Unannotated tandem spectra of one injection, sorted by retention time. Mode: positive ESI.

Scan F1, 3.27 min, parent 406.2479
|mass/charge|Abund|
|-----|-----|
|89.0585|739|
|103.0418|239|
|113.0609|179|
|124.0795|164|
|131.0667|271|
|133.0865|1000|
|135.0988|204|
|162.1210|144|
|163.0797|189|
|170.0589|169|
|173.0554|142|
|175.0991|301|
|177.1091|465|
|221.1460|129|
|233.0743|490|
|234.0791|194|
|235.0761|127|
|239.1475|221|
|248.1604|124|
|265.2668|154|
|267.0912|142|
|300.1915|132|
|327.2089|221|
|351.2104|313|
|359.2080|234|
|371.2248|177|
|381.0620|182|
|389.1750|122|

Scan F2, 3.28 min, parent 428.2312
|mass/charge|Abund|
|-----|-----|
|87.0460|58|
|89.0597|349|
|113.9650|72|
|131.0711|142|
|133.0872|1000|
|134.0856|65|
|147.0616|84|
|175.0943|115|
|177.1124|395|
|199.1265|115|
|210.9446|58|
|221.1359|160|
|222.1409|88|
|234.0865|75|
|262.9674|59|
|279.1619|63|
|283.1863|157|
|284.1848|85|
|297.1512|102|
|307.1737|57|
|310.1961|60|
|311.1999|64|
|371.2245|82|
|397.2345|123|
|401.1681|66|
|410.0989|73|
|415.2522|58|
|425.1783|59|

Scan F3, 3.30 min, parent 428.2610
|mass/charge|Abund|
|-----|-----|
|87.0417|91|
|89.0599|662|
|90.0642|49|
|103.0773|71|
|133.0863|1000|
|134.0917|48|
|155.0975|52|
|162.1166|48|
|175.0983|61|
|177.1117|870|
|178.1184|116|
|179.1299|58|
|190.1216|87|
|221.1425|257|
|222.1442|64|
|227.1434|55|
|239.1455|72|
|263.1644|93|
|265.1680|83|
|266.1654|66|
|270.2094|48|
|283.1684|76|
|289.1778|61|
|327.2036|87|
|353.2209|208|
|381.0594|48|
|399.2554|65|
|411.2319|49|

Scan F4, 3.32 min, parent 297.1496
|mass/charge|Abund|
|-----|-----|
|97.0671|191|
|107.0480|262|
|134.0688|172|
|160.0882|149|
|170.1143|220|
|177.1097|217|
|178.0923|249|
|181.1229|246|
|194.1302|236|
|200.0775|214|
|204.0955|249|
|211.0767|437|
|217.1200|214|
|219.0708|152|
|219.1176|152|
|226.0006|201|
|237.0491|162|
|238.1216|159|
|239.1085|204|
|247.1194|175|
|255.2336|197|
|257.2442|469|
|261.1078|223|
|261.1851|252|
|279.1339|191|
|281.1035|220|
|295.1544|155|
|297.1527|1000|

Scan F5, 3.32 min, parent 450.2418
|mass/charge|Abund|
|-----|-----|
|89.0605|283|
|107.0671|105|
|113.0580|130|
|131.0689|201|
|133.0860|1000|
|155.1020|256|
|175.0974|211|
|177.1096|708|
|179.1131|187|
|195.1221|125|
|203.1257|135|
|207.0435|137|
|207.1213|186|
|219.1250|93|
|221.1407|459|
|228.1345|105|
|233.0842|192|
|237.1109|110|
|243.1537|125|
|249.1886|98|
|283.1793|165|
|289.1593|105|
|321.1584|120|
|328.1169|105|
|353.2274|126|
|439.6937|152|
|439.7477|116|
|450.2402|465|

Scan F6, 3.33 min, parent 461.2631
|mass/charge|Abund|
|-----|-----|
|89.0580|473|
|103.0353|106|
|117.0894|163|
|131.0452|85|
|133.0864|1000|
|134.0886|196|
|165.0908|74|
|166.0923|177|
|177.1126|649|
|188.1041|109|
|199.1262|100|
|232.1230|143|
|239.1445|76|
|245.1315|67|
|254.1543|69|
|265.1639|81|
|267.0938|67|
|276.1641|72|
|281.1621|68|
|283.1718|154|
|311.2146|77|
|336.1552|73|
|353.2117|79|
|354.2135|98|
|393.2036|71|
|417.2266|76|
|437.2339|67|
|450.2710|94|

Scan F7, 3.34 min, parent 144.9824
|mass/charge|Abund|
|-----|-----|
|103.9505|35|
|111.0397|123|
|121.9659|1000|
|131.9635|67|
|144.9847|944|

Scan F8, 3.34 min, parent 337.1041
|mass/charge|Abund|
|-----|-----|
|95.0845|71|
|193.1253|45|
|199.1343|25|
|203.1096|45|
|208.9845|53|
|217.1000|51|
|229.1592|24|
|231.1541|75|
|233.0783|22|
|242.9338|23|
|248.0652|53|
|263.0679|34|
|277.1049|41|
|278.1678|20|
|279.1790|101|
|279.3188|12|
|285.0639|36|
|291.0839|44|
|296.1456|36|
|296.8344|23|
|309.0597|35|
|318.1440|33|
|319.2737|23|
|331.2153|72|
|333.1704|64|
|335.1844|128|
|337.1021|1000|

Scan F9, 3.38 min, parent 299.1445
|mass/charge|Abund|
|-----|-----|
|132.9586|90|
|176.0864|102|
|215.1972|124|
|217.1998|108|
|235.2040|90|
|239.2360|73|
|257.2458|231|
|258.2428|52|
|279.1984|76|
|280.1993|92|
|283.1497|155|
|297.2221|97|
|299.1438|1000|

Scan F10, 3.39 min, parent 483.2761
|mass/charge|Abund|
|-----|-----|
|87.0415|75|
|89.0600|362|
|131.0724|69|
|133.0858|1000|
|135.1108|59|
|164.1032|47|
|166.0863|44|
|175.0949|284|
|177.1136|601|
|178.1165|95|
|210.1137|84|
|220.1255|51|
|221.1403|137|
|239.1414|77|
|241.1277|47|
|252.1676|74|
|254.1389|86|
|265.1707|89|
|283.1763|55|
|331.1686|53|
|371.2224|45|
|397.2332|56|
|423.1926|46|
|437.2239|63|
|479.2431|66|
|481.0616|50|
|481.2701|129|
|483.2767|114|

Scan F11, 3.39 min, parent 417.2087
|mass/charge|Abund|
|-----|-----|
|95.0864|158|
|97.0635|136|
|110.0761|141|
|140.0658|122|
|176.9790|96|
|187.0680|106|
|187.0864|47|
|187.1095|101|
|189.0545|127|
|193.0853|122|
|197.0576|127|
|209.0846|141|
|231.1299|122|
|253.0939|82|
|275.0232|94|
|291.0093|221|
|297.1141|75|
|312.1411|85|
|331.1215|134|
|335.1609|66|
|349.1869|127|
|357.2124|113|
|365.1938|94|
|381.2471|54|
|393.0939|125|
|409.1560|82|
|411.9794|54|
|417.2042|1000|

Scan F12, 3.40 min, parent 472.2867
|mass/charge|Abund|
|-----|-----|
|89.0588|576|
|102.0662|83|
|103.0368|91|
|117.0827|48|
|131.0691|55|
|133.0849|1000|
|134.0920|61|
|155.1034|44|
|159.1027|40|
|171.0634|38|
|175.0987|78|
|177.1115|568|
|178.1146|117|
|195.1181|82|
|199.1281|43|
|221.1365|246|
|234.2031|42|
|237.0873|46|
|243.1512|67|
|279.1512|50|
|282.0629|43|
|283.1698|73|
|289.1147|50|
|316.0670|41|
|335.1096|48|
|371.2256|47|
|397.1426|38|
|455.2520|40|

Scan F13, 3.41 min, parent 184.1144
|mass/charge|Abund|
|-----|-----|
|95.0506|213|
|97.9705|225|
|113.9664|264|
|115.9747|167|
|122.9076|221|
|131.9767|267|
|149.1319|283|
|150.1915|167|
|159.9653|1000|
|161.0998|260|
|161.1337|252|
|173.9761|143|
|184.1147|411|

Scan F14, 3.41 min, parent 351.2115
|mass/charge|Abund|
|-----|-----|
|133.0843|98|
|162.0659|60|
|167.0621|95|
|197.1357|104|
|207.0464|57|
|235.0898|97|
|239.0844|60|
|243.1740|79|
|251.1169|72|
|277.1169|52|
|283.1625|74|
|293.1366|95|
|293.1740|49|
|305.1668|17|
|311.0986|77|
|316.2084|56|
|323.1642|73|
|324.1460|84|
|327.1663|53|
|333.1888|146|
|349.1670|53|
|349.1957|172|
|349.2917|59|
|351.2122|1000|

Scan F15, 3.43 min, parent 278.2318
|mass/charge|Abund|
|-----|-----|
|131.0442|80|
|139.1116|89|
|153.0668|69|
|166.1048|103|
|181.0969|90|
|186.1826|182|
|187.1829|46|
|211.0753|105|
|215.1454|55|
|217.1188|84|
|225.0926|70|
|229.1929|63|
|230.2212|84|
|232.1681|217|
|259.1579|51|
|276.1663|50|
|278.2305|1000|

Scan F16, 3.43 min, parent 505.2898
|mass/charge|Abund|
|-----|-----|
|89.0593|706|
|133.0854|1000|
|134.0907|129|
|144.0797|87|
|166.0899|113|
|175.0966|74|
|176.0999|44|
|177.1121|508|
|188.1051|162|
|210.1176|71|
|219.1164|40|
|221.1375|251|
|232.1266|136|
|239.1478|135|
|254.1409|46|
|276.1580|94|
|283.1757|119|
|284.1858|54|
|287.1483|44|
|296.1847|44|
|309.1967|79|
|327.1967|73|
|331.1775|46|
|353.2254|57|
|362.1960|41|
|393.2146|42|
|437.2506|55|
|481.2814|53|

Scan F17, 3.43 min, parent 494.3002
|mass/charge|Abund|
|-----|-----|
|89.0590|307|
|117.0898|73|
|118.0916|50|
|123.0418|46|
|124.0772|52|
|131.0684|232|
|133.0849|1000|
|142.0535|51|
|175.0974|90|
|177.1108|535|
|178.1126|89|
|185.1664|73|
|195.1015|53|
|199.1210|103|
|221.1351|232|
|237.1261|57|
|239.1569|46|
|240.1546|54|
|243.1590|76|
|244.1465|46|
|265.1610|67|
|283.1720|129|
|307.1700|70|
|309.1871|48|
|327.2052|55|
|371.2326|94|
|379.1597|48|
|397.2350|45|

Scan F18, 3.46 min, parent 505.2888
|mass/charge|Abund|
|-----|-----|
|103.0416|171|
|133.0856|1000|
|138.0917|125|
|147.1035|151|
|151.0607|243|
|155.1111|167|
|177.1153|218|
|181.0549|174|
|193.0356|162|
|195.1362|137|
|213.0456|201|
|221.1375|113|
|257.1029|174|
|262.9941|137|
|266.1613|188|
|270.9996|118|
|277.0970|127|
|281.1631|141|
|283.1867|127|
|287.1456|113|
|291.1435|127|
|325.2216|127|
|355.0612|139|
|393.1556|120|
|437.2493|178|
|444.1351|169|
|469.0515|127|
|489.2733|176|

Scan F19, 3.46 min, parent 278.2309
|mass/charge|Abund|
|-----|-----|
|136.0091|35|
|162.1195|54|
|166.1051|51|
|170.0699|30|
|186.1858|134|
|191.1476|28|
|193.1928|38|
|199.1512|27|
|205.1628|48|
|218.1992|33|
|219.1291|26|
|230.2154|52|
|233.1171|39|
|233.1320|40|
|237.1124|46|
|247.1280|50|
|259.1772|7|
|260.2159|11|
|278.2308|1000|

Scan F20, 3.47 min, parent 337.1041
|mass/charge|Abund|
|-----|-----|
|89.0519|89|
|135.1121|30|
|181.0444|82|
|187.0974|69|
|263.1300|63|
|279.1441|59|
|279.2022|61|
|296.1977|90|
|313.1476|68|
|321.1332|48|
|331.2081|89|
|335.1756|133|
|335.2110|58|
|335.2530|118|
|337.1004|1000|

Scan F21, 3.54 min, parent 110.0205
|mass/charge|Abund|
|-----|-----|
|98.3565|85|
|98.5137|1000|

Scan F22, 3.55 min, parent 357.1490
|mass/charge|Abund|
|-----|-----|
|97.0993|48|
|99.0406|43|
|123.0840|48|
|168.9743|15|
|175.1434|37|
|184.0706|34|
|186.1565|50|
|215.1090|13|
|237.2183|34|
|240.9643|36|
|243.0629|27|
|254.2064|124|
|261.1590|48|
|263.2062|51|
|268.2016|29|
|273.0440|32|
|276.1690|39|
|285.1570|42|
|297.1671|38|
|317.0146|27|
|318.1071|14|
|323.0899|53|
|323.1410|56|
|323.2135|38|
|339.1392|58|
|355.1701|131|
|357.1514|1000|

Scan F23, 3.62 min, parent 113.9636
|mass/charge|Abund|
|-----|-----|
|113.9628|1000|
|114.0919|170|
|114.2357|38|

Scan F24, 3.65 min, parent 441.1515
|mass/charge|Abund|
|-----|-----|
|89.0591|1000|
|97.0614|121|
|102.0669|355|
|105.0740|208|
|123.0437|114|
|132.0763|125|
|133.0836|944|
|135.0152|196|
|146.0990|150|
|163.1012|125|
|168.1067|158|
|177.1103|308|
|179.1293|116|
|199.0683|150|
|221.1259|116|
|235.0725|181|
|239.1438|116|
|267.1729|132|
|281.1407|116|
|295.1540|141|
|327.2140|161|
|349.1841|165|
|350.1782|272|
|386.2842|125|
|397.2210|118|
|439.2054|192|
|439.2728|188|
|441.1571|734|

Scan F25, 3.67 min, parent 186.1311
|mass/charge|Abund|
|-----|-----|
|153.9546|238|
|154.0123|165|
|155.0369|258|
|161.9080|230|
|163.1103|222|
|167.1421|258|
|170.0558|69|
|170.1267|52|
|186.1316|1000|

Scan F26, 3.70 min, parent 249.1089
|mass/charge|Abund|
|-----|-----|
|249.1100|1000|
|249.1431|223|

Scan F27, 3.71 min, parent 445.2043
|mass/charge|Abund|
|-----|-----|
|89.0626|117|
|103.0396|25|
|111.0716|31|
|118.0884|26|
|133.0838|97|
|141.0963|21|
|161.0967|26|
|175.1093|18|
|177.1089|61|
|178.1079|19|
|180.0790|28|
|181.0493|29|
|193.1577|23|
|206.0134|21|
|225.0111|33|
|235.9965|21|
|239.1478|38|
|275.1102|110|
|276.1073|38|
|353.2188|24|
|358.1420|17|
|363.1225|22|
|387.2061|46|
|388.2028|17|
|398.9404|23|
|443.1501|25|
|443.2867|19|
|445.2023|1000|

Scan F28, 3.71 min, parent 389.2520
|mass/charge|Abund|
|-----|-----|
|101.0590|39|
|131.0678|65|
|149.0211|41|
|155.1041|64|
|167.1024|37|
|190.1250|44|
|191.0607|67|
|209.0822|47|
|219.0991|51|
|230.1377|64|
|236.1324|34|
|245.1324|52|
|249.0869|37|
|249.1060|43|
|255.0714|82|
|260.1815|50|
|273.0943|46|
|277.1815|53|
|294.0907|36|
|307.0919|37|
|327.1886|39|
|343.1925|43|
|351.1280|37|
|352.2494|60|
|372.3224|92|
|387.1432|37|
|387.2065|50|
|389.2514|1000|

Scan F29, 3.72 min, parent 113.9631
|mass/charge|Abund|
|-----|-----|
|113.9621|896|
|114.0529|356|
|114.0936|1000|

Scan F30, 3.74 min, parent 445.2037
|mass/charge|Abund|
|-----|-----|
|89.0580|374|
|93.0695|461|
|133.0869|1000|
|163.0434|367|
|195.0086|353|
|201.1543|482|
|213.0060|453|
|243.0993|201|
|255.1025|461|
|277.1695|367|
|294.9265|324|
|310.1774|360|
|311.2079|331|
|319.1605|763|
|331.2190|180|
|348.2090|274|
|353.2122|259|
|361.1284|252|
|375.2465|439|
|393.0970|288|
|405.0788|403|
|407.2480|490|
|410.2541|331|
|427.2951|317|
|428.2531|374|
|429.2057|252|
|429.3162|410|
|443.2152|770|

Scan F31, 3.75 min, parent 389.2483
|mass/charge|Abund|
|-----|-----|
|89.0590|88|
|101.0644|106|
|123.0775|61|
|142.0741|57|
|145.1026|94|
|161.0889|97|
|166.1014|77|
|167.0346|154|
|172.0759|92|
|175.0933|36|
|187.1242|61|
|227.1377|88|
|259.1999|139|
|259.8460|73|
|268.0587|113|
|273.1465|73|
|297.9981|54|
|315.1781|76|
|318.2164|62|
|325.1728|68|
|327.1607|48|
|341.1591|65|
|352.2131|76|
|353.2364|91|
|354.2279|70|
|387.2343|201|
|387.3322|62|
|389.2501|1000|

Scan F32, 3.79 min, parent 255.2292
|mass/charge|Abund|
|-----|-----|
|93.0663|388|
|149.1244|291|
|153.1270|273|
|156.0138|424|
|161.1024|279|
|163.1577|333|
|167.1410|279|
|177.1653|339|
|178.1609|321|
|181.1577|630|
|199.1547|212|
|209.0793|430|
|219.1886|182|
|219.2105|279|
|220.2106|388|
|221.9077|73|
|230.9548|388|
|237.2163|1000|
|238.2322|291|
|255.2275|643|

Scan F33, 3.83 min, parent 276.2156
|mass/charge|Abund|
|-----|-----|
|87.0452|257|
|97.1025|58|
|117.0767|37|
|123.1184|51|
|157.0479|37|
|186.1797|51|
|190.1772|24|
|203.0943|44|
|233.1287|36|
|254.0636|39|
|273.1273|28|
|276.2172|1000|

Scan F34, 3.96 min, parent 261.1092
|mass/charge|Abund|
|-----|-----|
|107.0737|169|
|111.0773|131|
|157.1004|113|
|186.0248|41|
|206.1171|103|
|217.0338|137|
|261.1066|1000|

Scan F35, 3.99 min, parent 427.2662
|mass/charge|Abund|
|-----|-----|
|97.0634|237|
|101.0631|141|
|124.0349|139|
|154.0524|125|
|166.0890|123|
|177.1099|112|
|185.1285|159|
|196.0650|150|
|220.0815|107|
|225.1060|121|
|239.0858|189|
|246.1174|96|
|257.0986|187|
|257.2224|155|
|275.1100|185|
|281.1316|137|
|292.1336|121|
|342.2057|96|
|377.2173|107|
|382.2056|130|
|391.2462|132|
|393.2338|166|
|407.2985|100|
|408.8591|125|
|409.2608|162|
|425.2517|132|
|425.2917|109|
|427.2671|1000|

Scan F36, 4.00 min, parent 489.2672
|mass/charge|Abund|
|-----|-----|
|87.0397|52|
|101.0609|49|
|103.0373|50|
|107.0725|77|
|115.0701|36|
|117.0903|58|
|133.0829|235|
|143.1081|38|
|163.0351|40|
|165.0898|42|
|167.0712|36|
|173.0781|47|
|177.1126|283|
|183.1060|39|
|230.1446|51|
|233.1504|45|
|239.1338|34|
|267.1180|47|
|274.1800|35|
|285.1047|34|
|326.1467|45|
|327.1446|34|
|342.2083|47|
|347.2615|62|
|391.2171|58|
|393.2253|40|
|473.2555|41|
|489.2644|1000|

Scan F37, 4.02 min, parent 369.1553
|mass/charge|Abund|
|-----|-----|
|101.0614|238|
|103.0463|299|
|129.0569|235|
|147.0644|427|
|163.0753|107|
|179.0119|157|
|197.0815|142|
|209.1142|149|
|231.1395|235|
|242.9108|110|
|252.1627|132|
|263.0978|214|
|267.1625|89|
|277.1315|149|
|308.1829|103|
|309.1417|210|
|351.2110|114|
|351.2516|221|
|353.1458|228|
|367.1653|203|
|367.2076|210|
|367.2459|121|
|369.1523|1000|

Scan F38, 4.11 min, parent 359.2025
|mass/charge|Abund|
|-----|-----|
|133.0970|59|
|163.0768|165|
|167.1277|45|
|243.1151|37|
|249.0617|35|
|249.2156|31|
|263.9921|41|
|265.1710|46|
|274.1822|42|
|275.1227|44|
|309.8003|19|
|322.1047|39|
|322.1880|27|
|324.2599|94|
|332.2336|30|
|337.1572|45|
|357.1473|66|
|357.2563|45|
|357.4218|26|
|359.2026|1000|

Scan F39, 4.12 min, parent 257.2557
|mass/charge|Abund|
|-----|-----|
|105.0318|23|
|139.0813|38|
|157.1499|35|
|163.0772|172|
|163.1398|37|
|164.0842|48|
|167.1361|31|
|212.2021|255|
|212.7859|7|
|212.9812|20|
|222.7964|38|
|239.2524|34|
|255.2389|25|
|257.2579|1000|

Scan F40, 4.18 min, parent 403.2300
|mass/charge|Abund|
|-----|-----|
|133.0812|28|
|163.0713|29|
|163.1107|42|
|191.1161|24|
|193.0498|141|
|194.0551|43|
|195.0574|22|
|195.0704|28|
|207.0987|21|
|217.1408|27|
|218.0531|24|
|233.1195|22|
|255.1423|30|
|265.1473|18|
|325.0647|23|
|329.1729|37|
|341.0594|43|
|351.1850|46|
|360.0721|47|
|367.1277|26|
|369.2280|22|
|369.2908|28|
|370.2055|24|
|385.0913|94|
|385.2578|28|
|387.2297|30|
|387.2710|28|
|403.2288|1000|

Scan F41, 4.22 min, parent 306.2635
|mass/charge|Abund|
|-----|-----|
|95.0526|82|
|95.0873|60|
|113.0921|60|
|162.0603|45|
|179.0697|62|
|183.1177|48|
|197.0609|69|
|214.2129|167|
|220.9952|43|
|226.2112|56|
|229.0978|45|
|257.0881|55|
|257.9531|17|
|258.2443|54|
|263.1917|29|
|285.0695|34|
|306.2660|1000|

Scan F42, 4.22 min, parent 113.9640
|mass/charge|Abund|
|-----|-----|
|108.9600|1000|

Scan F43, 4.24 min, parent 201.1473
|mass/charge|Abund|
|-----|-----|
|109.1030|191|
|183.0644|148|
|183.1389|104|
|195.0179|99|
|195.9850|94|
|201.1464|1000|

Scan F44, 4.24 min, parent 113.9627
|mass/charge|Abund|
|-----|-----|
|90.9455|482|
|108.9631|1000|

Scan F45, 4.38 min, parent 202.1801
|mass/charge|Abund|
|-----|-----|
|89.0572|50|
|109.0954|132|
|113.0557|107|
|116.0026|104|
|143.9965|99|
|158.9824|95|
|160.9874|68|
|161.0435|95|
|174.1810|230|
|175.1939|120|
|175.2179|29|
|184.1800|120|
|202.1836|1000|

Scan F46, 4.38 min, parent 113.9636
|mass/charge|Abund|
|-----|-----|
|103.9427|159|
|113.9616|1000|

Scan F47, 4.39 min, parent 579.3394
|mass/charge|Abund|
|-----|-----|
|89.0568|183|
|90.0644|213|
|93.0694|108|
|121.0996|105|
|124.0807|124|
|133.0846|1000|
|167.1033|84|
|177.1114|331|
|199.1225|172|
|219.0744|128|
|221.1411|174|
|224.2152|79|
|266.1632|79|
|282.1744|91|
|311.1893|111|
|313.1341|79|
|315.1674|85|
|337.1683|84|
|371.2013|89|
|379.2070|107|
|415.2572|86|
|458.7704|84|
|469.1086|98|
|483.2590|92|
|483.3249|107|
|544.1486|89|
|545.3721|94|
|577.3353|254|

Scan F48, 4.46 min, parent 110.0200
|mass/charge|Abund|
|-----|-----|
|78.0001|167|
|87.3429|59|
|98.5130|1000|

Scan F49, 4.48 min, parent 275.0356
|mass/charge|Abund|
|-----|-----|
|97.0615|66|
|97.1023|372|
|98.9754|66|
|123.0202|1000|
|189.0921|144|
|193.0297|90|
|199.0249|715|
|200.0310|199|
|213.0812|231|
|215.1696|104|
|241.1407|186|
|251.9940|213|
|256.1630|133|
|259.0881|178|
|273.0720|162|
|273.1707|330|

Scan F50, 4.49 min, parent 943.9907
|mass/charge|Abund|
|-----|-----|
|81.0332|201|
|82.0446|190|
|141.0873|201|
|155.0815|194|
|167.0869|211|
|169.0860|204|
|185.0940|265|
|191.1018|233|
|195.0982|247|
|203.1012|186|
|211.1276|323|
|219.1152|194|
|222.1295|226|
|272.1061|262|
|293.1682|226|
|306.0213|247|
|319.1953|219|
|349.1640|258|
|361.1950|201|
|377.2054|229|
|380.1464|208|
|391.2200|201|
|401.1909|208|
|437.2418|244|
|535.3262|194|
|652.3249|265|
|859.4269|194|
|944.0023|1000|

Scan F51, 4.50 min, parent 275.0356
|mass/charge|Abund|
|-----|-----|
|111.0840|325|
|123.0219|639|
|125.1261|345|
|148.0918|94|
|194.1990|325|
|199.0325|1000|
|201.0251|147|
|229.9921|199|
|257.1241|63|
|273.1627|414|

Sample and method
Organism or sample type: Homo sapiens
Acquired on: maXis
Study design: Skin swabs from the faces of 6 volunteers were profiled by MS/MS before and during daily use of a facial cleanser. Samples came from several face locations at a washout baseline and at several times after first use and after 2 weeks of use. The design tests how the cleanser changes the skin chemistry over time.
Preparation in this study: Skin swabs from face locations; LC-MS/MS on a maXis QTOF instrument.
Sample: treatment: Colgate facial cleanser; time: day 14, 88 hours after use; material: facial skin swab
Study: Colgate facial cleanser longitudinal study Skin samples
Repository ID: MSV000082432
